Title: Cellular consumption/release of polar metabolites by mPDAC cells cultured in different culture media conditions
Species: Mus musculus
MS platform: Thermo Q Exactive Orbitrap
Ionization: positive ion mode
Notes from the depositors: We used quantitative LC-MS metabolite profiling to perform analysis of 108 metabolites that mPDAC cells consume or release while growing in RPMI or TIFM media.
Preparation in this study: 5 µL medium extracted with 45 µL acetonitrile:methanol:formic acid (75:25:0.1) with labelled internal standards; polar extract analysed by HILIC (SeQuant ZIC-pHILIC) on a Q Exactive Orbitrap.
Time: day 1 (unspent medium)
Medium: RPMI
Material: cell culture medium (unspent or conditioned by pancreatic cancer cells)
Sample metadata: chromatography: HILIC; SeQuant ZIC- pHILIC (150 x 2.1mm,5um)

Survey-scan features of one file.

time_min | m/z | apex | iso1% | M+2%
5.12 | 136.105 | 4.5e4 | - | -
5.14 | 183.116 | 5.9e5 | - | -
5.14 | 116.079 | 4.0e5 | - | -
5.14 | 251.131 | 3.3e5 | - | -
5.14 | 355.217 | 3.2e5 | 22 | -
5.14 | 91.113 | 3.1e5 | - | -
5.14 | 158.112 | 2.2e5 | - | -
5.14 | 526.433 | 1.2e5 | - | -
5.14 | 345.226 | 8.3e4 | - | -
5.14 | 103.087 | 6.2e4 | - | -
5.14 | 360.181 | 5.6e4 | - | -
5.14 | 180.094 | 5.4e4 | - | -
5.14 | 523.459 | 5.2e4 | - | -
5.14 | 237.124 | 4.7e4 | - | -
5.14 | 226.149 | 4.4e4 | - | -
5.14 | 256.782 | 4.3e4 | - | -
5.14 | 208.109 | 4.3e4 | - | -
5.14 | 225.173 | 4.2e4 | - | -
5.16 | 139.067 | 3.6e5 | - | -
5.16 | 146.118 | 3.6e5 | 13 | -
5.16 | 202.108 | 2.8e5 | - | -
5.16 | 454.420 | 2.5e5 | 38 | -
5.16 | 228.145 | 2.2e5 | - | -
5.16 | 336.196 | 1.8e5 | - | -
5.16 | 350.122 | 1.2e5 | - | -
5.16 | 230.145 | 9.9e4 | - | -
5.16 | 159.542 | 8.9e4 | - | -
5.16 | 444.218 | 8.2e4 | - | -
5.16 | 86.097 | 6.8e4 | - | -
5.16 | 234.160 | 6.6e4 | - | -
5.16 | 662.513 | 5.5e4 | - | -
5.16 | 232.156 | 5.4e4 | - | -
5.16 | 332.150 | 5.2e4 | - | -
5.16 | 291.133 | 5.1e4 | - | -
5.16 | 424.003 | 4.9e4 | - | -
5.16 | 231.153 | 4.6e4 | - | -
5.16 | 284.197 | 4.6e4 | - | -
5.16 | 518.902 | 4.2e4 | - | -
5.18 | 166.090 | 2.6e5 | - | -
5.18 | 117.095 | 1.8e5 | - | -
